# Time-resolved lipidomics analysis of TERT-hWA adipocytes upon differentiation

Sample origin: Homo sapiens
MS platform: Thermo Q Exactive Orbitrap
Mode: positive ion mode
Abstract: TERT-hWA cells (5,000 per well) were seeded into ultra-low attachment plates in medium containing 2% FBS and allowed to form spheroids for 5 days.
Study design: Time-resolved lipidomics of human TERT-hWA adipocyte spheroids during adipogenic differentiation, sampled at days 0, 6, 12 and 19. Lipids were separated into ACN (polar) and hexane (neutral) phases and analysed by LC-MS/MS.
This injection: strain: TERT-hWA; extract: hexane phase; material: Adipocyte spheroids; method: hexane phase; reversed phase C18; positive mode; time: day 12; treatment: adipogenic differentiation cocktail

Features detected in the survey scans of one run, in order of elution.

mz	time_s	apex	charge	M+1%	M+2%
452.358	345	3.5e4	-	-	-
286.274	345	3.5e4	-	-	-
418.810	345	3.3e4	-	-	-
328.249	345	3.0e4	-	-	-
447.348	345	2.8e4	-	-	-
550.390	347	1.8e5	-	-	-
271.115	347	3.9e4	-	-	-
276.217	347	3.3e4	-	-	-
392.796	347	3.2e4	-	-	-
545.340	350	3.8e5	1	37	-
562.366	350	2.7e5	-	-	-
405.301	350	1.1e5	-	-	-
401.341	350	8.2e4	-	-	-
568.325	350	5.8e4	-	-	-
494.831	350	5.2e4	-	-	-
583.296	350	5.1e4	-	-	-
400.379	350	3.5e4	-	-	-
376.342	350	3.4e4	-	-	-
484.379	353	8.6e4	-	-	-
298.311	353	5.9e4	-	-	-
368.235	356	3.8e5	-	-	-
478.336	356	1.5e5	-	-	-
538.146	356	1.3e5	1	44	29
427.283	356	6.1e4	-	-	-
1103.623	356	4.1e4	-	-	-
371.101	356	3.8e4	-	-	-
460.784	356	3.0e4	-	-	-
436.368	356	2.9e4	-	-	-
340.394	356	2.8e4	-	-	-
478.179	358	1.8e5	1	40	25
490.345	358	1.2e5	1	36	-
334.837	358	5.2e4	-	-	-
331.321	358	3.5e4	-	-	-
541.451	358	3.2e4	-	-	-
259.123	358	2.6e4	-	-	-
567.322	361	1.4e5	-	-	-
955.571	361	8.9e4	1	54	-
338.342	364	3.8e5	1	24	-
532.392	364	1.3e5	-	-	-
518.376	364	9.1e4	-	-	-
